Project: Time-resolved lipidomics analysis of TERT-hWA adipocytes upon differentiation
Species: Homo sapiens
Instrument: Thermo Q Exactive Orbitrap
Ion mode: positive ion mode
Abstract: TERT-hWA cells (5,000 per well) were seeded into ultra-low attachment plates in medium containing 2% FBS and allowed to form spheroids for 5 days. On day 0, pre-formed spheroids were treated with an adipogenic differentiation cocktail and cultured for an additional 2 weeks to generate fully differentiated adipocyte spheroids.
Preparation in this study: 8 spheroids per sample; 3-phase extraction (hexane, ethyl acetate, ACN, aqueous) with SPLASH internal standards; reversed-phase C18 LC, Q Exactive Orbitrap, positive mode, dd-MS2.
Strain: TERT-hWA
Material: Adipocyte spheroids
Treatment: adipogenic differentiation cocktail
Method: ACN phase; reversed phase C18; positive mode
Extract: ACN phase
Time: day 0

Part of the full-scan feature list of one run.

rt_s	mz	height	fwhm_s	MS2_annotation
183	468.3902	1.1e6	13	C24H54NO7+
186	364.3060	1.9e5	13
189	424.3638	1.2e6	14
194	380.3374	1.1e6	13
194	363.3106	1.7e5	13
197	496.3404	1.4e6	16	LPC 16:0, C24H50NO7P [M+H]+
197	508.1894	2.6e5	11
197	289.2740	2.5e5	59
197	480.1579	2.3e5	11
202	529.4001	3.9e7	13
202	528.3941	2.5e6	13
202	551.3818	2.4e6	13
202	336.3110	1.0e6	11
202	364.3423	5.1e5	13
202	319.2845	3.2e5	11
202	619.3693	3.1e5	13
205	522.3566	1.5e6	16	LPC 18:1, C26H52NO7P [M+H]+
205	378.3582	1.8e5	102
205	352.3213	1.7e5	13
208	487.3531	2.2e6	14
208	292.2849	5.7e5	14
208	509.3350	1.8e5	8
210	359.2219	5.1e6	16	C22H31O4+
210	404.2800	1.7e6	8
210	275.2584	6.2e5	14
210	438.3796	5.8e5	99	C23H52NO6+
210	320.3162	5.6e5	14
210	306.3006	3.5e5	62
210	334.3318	3.1e5	99
210	636.4241	2.4e5	22
210	420.3326	2.2e5	14
210	480.3093	2.1e5	14	LPE 18:1, C23H46NO7P [M+H]+
210	381.2039	1.7e5	8
213	315.2322	1.2e6	11
216	394.3533	5.7e5	99	C21H48NO5+
219	682.3641	1.6e6	11
219	654.3328	1.6e6	11
219	360.3111	6.5e5	14
219	315.2532	4.3e5	14	Dibutyl sebacate, C18H34O4 [M+H]+
219	535.3063	3.8e5	8
219	659.2880	3.5e5	8
219	332.2798	2.8e5	14
219	637.3059	2.3e5	8
219	337.2352	2.2e5	14
221	350.3268	4.2e5	163	C19H44NO4+
229	342.3734	3.9e5	13
235	312.3628	1.9e5	128
237	672.5267	2.2e5	11
240	404.3013	3.3e7	11	C21H42NO6+
240	432.3325	2.7e7	11
240	409.2564	1.3e7	11
240	499.3425	4.0e6	11	C31H47O5+
240	425.2305	3.7e6	11
240	544.4005	3.3e6	11
240	271.1906	2.6e6	11	C15H27O4+
240	481.3319	7.5e5	8
240	521.3245	6.3e5	11
240	460.3634	1.9e5	8
243	470.3251	2.9e5	13
243	628.5004	2.4e5	13
243	373.2381	1.6e5	8
245	367.2272	1.9e6	19	C24H31O3+
245	711.5061	2.7e5	11
248	374.2694	5.5e5	11
248	689.4931	3.4e5	8
248	402.3011	3.1e5	11
248	584.4741	2.9e5	16
250	667.4800	4.3e5	11
253	412.2852	9.1e5	19
253	645.4669	4.7e5	11
253	540.4480	4.2e5	16
253	430.3899	1.9e5	13
256	389.2092	2.3e5	19
256	384.2539	1.8e5	11
258	623.4537	5.8e5	11
258	496.4217	4.9e5	19	C26H58NO7+
261	601.4406	7.3e5	11
261	554.1769	5.3e5	13
261	582.2083	2.1e5	13
264	579.4274	9.1e5	11
266	557.4143	1.0e6	13
266	452.3952	5.7e5	40
266	587.3739	3.9e5	13
266	622.4111	3.8e5	13
266	605.3846	2.8e5	11
269	256.2638	2.6e5	13
269	530.3849	2.6e5	8
269	485.3269	1.9e5	8	C30H45O5+
272	535.4011	9.8e5	11
272	408.3690	5.9e5	42
274	513.3881	9.2e5	13
280	524.3721	9.9e5	19	LPC 18:0, C26H54NO7P [M+H]+
280	491.3748	7.5e5	11
280	392.3739	1.6e5	27
282	469.3618	6.2e5	11
282	920.6897	2.0e5	8
285	482.3251	1.8e5	11
288	447.3485	3.5e5	11
288	431.3850	3.3e5	11
288	408.3103	3.0e5	35
288	876.6634	2.1e5	11
290	393.2901	2.9e5	24
290	563.0697	1.9e5	11
293	832.6368	2.7e5	11
293	374.2222	2.7e5	11
293	353.2482	2.3e5	11
296	788.6106	3.4e5	11	C40H86NO13+
296	791.5611	1.8e5	11
301	744.5841	3.1e5	11	C38H82NO12+
301	769.5479	2.2e5	11
304	747.5347	3.3e5	11
304	406.3297	1.8e5	90	C23H45NNaO3+
306	431.3849	4.4e5	16
306	725.5215	3.8e5	11
306	700.5578	3.0e5	11
309	703.5085	5.7e5	11
312	681.4953	6.0e5	11
312	656.5315	2.9e5	11
314	659.4822	7.5e5	11
314	466.3297	2.0e5	11
317	448.3212	3.1e5	11
317	612.5052	2.4e5	8
320	637.4688	6.6e5	13
320	472.3792	1.9e5	88
322	615.4560	7.8e5	11
322	628.1954	5.7e5	16
322	358.2508	2.1e5	1011
325	593.4429	7.5e5	11
325	568.4789	1.9e5	19	C30H66NO8+
328	571.4298	6.9e5	13
328	284.2951	6.6e5	19
328	634.4476	5.5e5	8
328	571.3796	3.4e5	8
333	549.4167	5.1e5	11
336	803.5439	6.1e5	48
336	527.4035	5.4e5	14
338	413.2667	9.9e6	75
338	429.2408	2.2e6	75
338	454.2935	5.0e5	78
341	436.3427	1.9e7	70	C26H46NO4+
341	391.2847	1.9e7	65
341	492.4054	5.0e5	48
341	422.3270	3.6e5	75	C25H44NO4+
341	505.3903	3.6e5	11
341	450.3582	2.2e5	59
346	483.3774	2.2e5	11
346	436.8708	1.8e5	458
349	416.3738	8.0e6	11
349	371.3159	7.0e6	11	Di(2-ethylhexyl) adipate, C22H42O4 [M+H]+
349	393.2981	5.3e6	13
349	388.3426	3.4e6	13	C22H46NO4+
349	409.2721	7.9e5	13
349	590.3978	5.0e5	54
349	783.5752	3.9e5	11
349	300.8957	2.6e5	522
349	402.3581	2.3e5	22
355	562.3664	2.8e5	54
355	401.3417	1.9e5	11
360	505.3642	1.2e6	54
360	560.4235	2.4e5	56
363	478.1786	2.5e5	46
365	545.3398	3.6e5	54
365	591.4012	1.8e5	51
368	519.3605	1.8e5	51
371	504.3608	3.5e6	57
371	476.3295	2.5e6	54
371	481.2848	8.1e5	51
374	459.3028	7.6e5	54
374	702.2146	4.4e5	13
374	497.2589	2.4e5	51
376	983.5660	2.3e5	19
379	368.4255	4.1e5	37
381	457.2721	3.1e5	56
384	419.3161	1.5e6	59
384	441.2981	1.3e6	61
387	464.3742	1.4e6	75
389	531.3115	2.0e5	11	C34H43O5+
397	548.3874	1.2e6	11
397	503.3293	8.5e5	11
397	520.3559	5.0e5	11
397	442.3320	1.9e5	40
397	525.3114	1.8e5	8
408	312.3264	2.5e5	48
416	338.3420	2.7e6	13
416	478.3900	6.5e5	51
416	433.3320	5.6e5	40
416	455.3138	5.3e5	37
416	360.3240	3.4e5	11
424	575.3740	2.3e5	11
424	368.8830	2.1e5	498
424	516.4269	1.8e5	29
429	552.1977	9.2e5	27
429	612.1643	1.7e5	27
432	776.2333	2.8e5	13
437	1159.6865	1.7e5	13
448	447.3474	4.8e6	37
448	469.3296	4.5e6	37
448	492.4055	4.1e6	40
448	485.3036	1.2e6	37
448	915.6696	1.7e5	22
464	576.4057	4.8e5	11
464	425.3632	4.3e5	46
472	461.3633	5.3e5	35
472	506.4213	4.8e5	35
472	470.4212	3.2e5	48
475	483.3453	5.6e5	35
483	902.5766	2.1e5	11	PI 38:5, C47H81O13P [M+NH4]+
486	255.0590	2.0e5	284
491	516.4268	3.0e5	24	C29H54O6 [M+NH4]+
491	521.3822	2.5e5	22
491	850.2523	2.2e5	13
499	462.3622	2.8e5	21
499	490.3932	2.2e5	19
502	626.2164	1.3e6	19
502	467.3173	2.2e5	19
507	675.5445	3.4e5	21	C37H75N2O6P [M+H]+
510	847.6047	3.7e5	13
512	553.3907	3.4e5	16
512	531.4088	2.1e5	13
515	701.5602	5.3e5	27	SM 34:2;O2, C39H77N2O6P [M+H]+
526	759.5884	4.2e6	13
526	570.5479	1.0e6	13
526	764.5436	8.2e5	13
526	742.5626	5.3e5	13
526	786.5258	4.3e5	13
526	755.5578	3.8e5	16
526	704.5234	3.0e5	35	PC 30:1, C38H74NO8P [M+H]+
526	758.5837	2.6e5	13
526	854.5133	1.8e5	13
531	730.5390	5.2e5	43	PC 32:2, C40H76NO8P [M+H]+
531	1194.8201	2.2e5	11
539	731.5425	2.5e5	48
542	806.5703	1.0e6	27	PC 38:6, C46H80NO8P [M+H]+
544	780.5546	9.6e5	24	PC 36:5, C44H78NO8P [M+H]+
552	756.5551	4.6e5	64	PC 34:3, C42H78NO8P [M+H]+
552	689.5599	3.9e5	24
555	904.5919	1.2e6	11
555	909.5471	3.1e5	13
555	627.5354	2.0e5	13
555	887.5651	1.7e5	11
555	931.5292	1.7e5	13
566	718.5387	3.1e5	43
568	752.4893	1.4e6	13
568	353.2477	4.5e5	13
568	443.2797	3.5e5	13
568	744.5543	3.4e5	40	C41H78NO8P [M+H]+
568	569.3820	3.1e5	11
568	383.2219	2.5e5	13
568	544.4579	2.3e5	19	C31H58O6 [M+NH4]+
568	549.4134	2.0e5	16	C31H58O6 [M+Na]+
568	757.4446	1.9e5	11
571	547.3999	3.1e5	11
571	832.5858	2.4e5	27	PC 40:7, C48H82NO8P [M+H]+
574	700.2350	6.0e5	13
579	536.1660	1.8e6	19
587	748.5275	2.0e5	19
592	738.6471	1.8e7	22
592	703.5752	8.5e6	22
592	808.5851	3.6e6	24
592	760.6287	2.0e6	19
592	725.5571	9.3e5	19
592	737.6410	7.6e5	22
592	722.5125	5.7e5	16	C41H73NO7P+
592	834.6008	5.1e5	30	PC 40:6, C48H84NO8P [M+H]+
592	828.6161	3.0e5	19
592	830.5672	2.9e5	24
592	793.5468	1.7e5	22
595	782.5694	2.9e6	22
595	706.5385	1.5e6	27	PC 30:0, C38H76NO8P [M+H]+
595	804.5511	2.6e5	22
595	739.5970	2.4e5	22
601	729.5914	1.6e5	27
603	732.5543	5.5e6	35
603	766.5387	6.6e5	16	C43H77NO8P+
603	780.5512	5.6e5	46	C42H80NO8P [M+Na]+
603	755.5414	2.1e5	57
603	792.5533	1.8e5	14
606	758.5694	6.4e6	36	C42H81NO8P+
609	784.5846	4.0e6	38
620	748.5278	3.1e5	14
620	554.5618	2.5e5	14
620	531.4863	2.4e5	16
620	742.5372	1.7e5	38
622	509.5044	5.5e5	19	C32H65N2O2+
625	810.5989	1.3e6	30
628	705.5909	1.6e6	22	SM 34:0;O2, C39H81N2O6P [M+H]+
628	979.5570	2.5e5	25
628	860.5702	2.1e5	22
628	727.5705	2.0e5	22
631	753.6135	1.3e8	24
631	775.5943	1.5e7	22
631	752.6076	8.3e6	24
631	843.5821	3.1e6	19
631	776.0963	1.2e6	19
631	764.6030	7.4e5	19
631	911.5699	5.0e5	22
631	833.5518	3.5e5	22
631	751.6004	2.8e5	24
631	1151.8961	1.9e5	14
631	810.0882	1.9e5	16
631	1047.5483	1.8e5	24
633	746.5700	2.1e6	35	C41H80NO8P [M+H]+
633	772.5842	1.2e6	38	C43H83NO8P+
633	753.5429	9.0e5	24
633	753.5569	6.6e5	24
633	753.7046	3.4e5	24
636	717.5902	6.5e5	27	SM 35:1;O2, C40H81N2O6P [M+H]+
636	768.5499	3.9e5	22
636	766.5366	3.9e5	16
639	711.5666	1.8e6	14
639	720.5539	8.8e5	27	PC 31:0, C39H78NO8P [M+H]+
639	796.5867	2.5e5	19	C45H82NO8P [M+H]+
644	724.5285	1.9e6	14	C41H75NO7P+
644	790.5587	1.5e6	19
644	812.5412	3.1e5	22
644	746.5106	2.8e5	14
650	708.5115	3.1e7	13
650	663.4540	3.0e7	13	Tris(2,4-di-tert-butylphenyl)phosphate, C42H63O4P [M+H]+
650	680.4805	2.9e7	13
650	685.4355	1.5e7	13
650	764.5735	5.9e6	16
650	701.4098	3.3e6	16
650	750.5603	2.3e6	13
650	736.5431	1.6e6	16
650	694.4959	1.1e6	13
650	726.4623	1.1e6	13
650	723.5089	1.1e6	11
650	722.5293	4.5e5	13
650	778.5894	4.0e5	11
650	784.5300	2.3e5	13
650	796.5640	1.9e5	11
650	721.5076	1.8e5	14
650	792.6049	1.7e5	11
652	1075.7128	2.3e5	16
652	794.6056	2.1e5	35
655	610.1847	8.3e6	13
655	768.5897	2.7e5	38
658	834.6000	2.8e5	32	C48H85NO8P+
674	808.5834	1.4e6	32
674	731.4685	3.3e5	13
674	876.5702	2.7e5	27
674	550.2184	2.0e5	13
677	786.6012	1.4e7	32	C44H85NO8P+
677	750.5434	6.9e5	13
677	537.3955	3.2e5	16
677	532.4403	2.2e5	13
677	760.6582	1.7e5	29
679	760.5860	2.6e7	29	C42H82NO8P [M+H]+
679	782.5676	2.5e6	24	C42H82NNaO8P+
679	560.5020	1.3e6	16
679	538.5202	1.2e6	16	Cer 34:1;O2, C34H67NO3 [M+H]+
679	850.5548	4.5e5	27
679	520.5092	1.8e5	13
682	810.6012	3.1e6	27	PC 38:4, C46H84NO8P [M+H]+
682	744.5553	1.2e6	19
682	452.3225	4.2e5	1903
682	832.5836	2.8e5	24	C46H84NO8P [M+Na]+
682	766.5362	2.0e5	19
682	760.5289	1.6e5	24
685	718.5396	8.2e5	19
685	836.6167	4.9e5	29
687	734.5707	4.7e6	29
687	731.6075	7.7e5	27	SM 36:1;O2, C41H83N2O6P [M+H]+
687	756.5526	3.8e5	32
687	738.5446	2.4e5	16	PC O-34:5, C42H76NO7P [M+H]+
690	768.5547	1.8e6	13
690	790.5325	2.2e5	13
690	794.5695	2.2e5	16
703	752.5601	2.2e5	21
706	776.5599	2.1e5	16
714	537.5363	1.3e7	16
714	559.5181	6.8e6	19
714	582.5940	5.3e6	16
714	638.6567	8.3e5	19
714	575.4921	5.5e5	19
714	624.6410	3.0e5	19
714	568.5785	1.9e5	16
714	1096.0473	1.9e5	13
717	610.6253	1.6e5	16
719	800.6172	2.7e5	37	C45H87NO8P+
722	684.2039	1.2e7	16
725	812.6171	8.4e5	35	PC 38:3, C46H86NO8P [M+H]+
725	770.5705	2.8e5	19
730	774.6017	1.2e6	35
730	702.5440	5.3e5	19
730	744.5912	2.0e5	35
733	752.5602	1.7e6	16	C43H79NO7P+
733	778.5755	3.2e5	19	C45H81NO7P+
733	774.5459	2.9e5	16
735	679.4318	1.7e5	13
738	744.1712	3.7e5	16
741	748.5861	3.4e5	43	PC 33:0, C41H82NO8P [M+H]+
746	796.5843	1.7e5	38
749	746.6065	4.4e5	46
754	624.2373	3.9e6	14
760	814.6329	4.1e5	43	PC 38:2, C46H88NO8P [M+H]+
770	811.6691	2.8e5	41	C47H92N2O6P+
770	720.5909	2.3e5	46
773	768.5530	2.4e5	19
776	746.5708	1.3e6	16
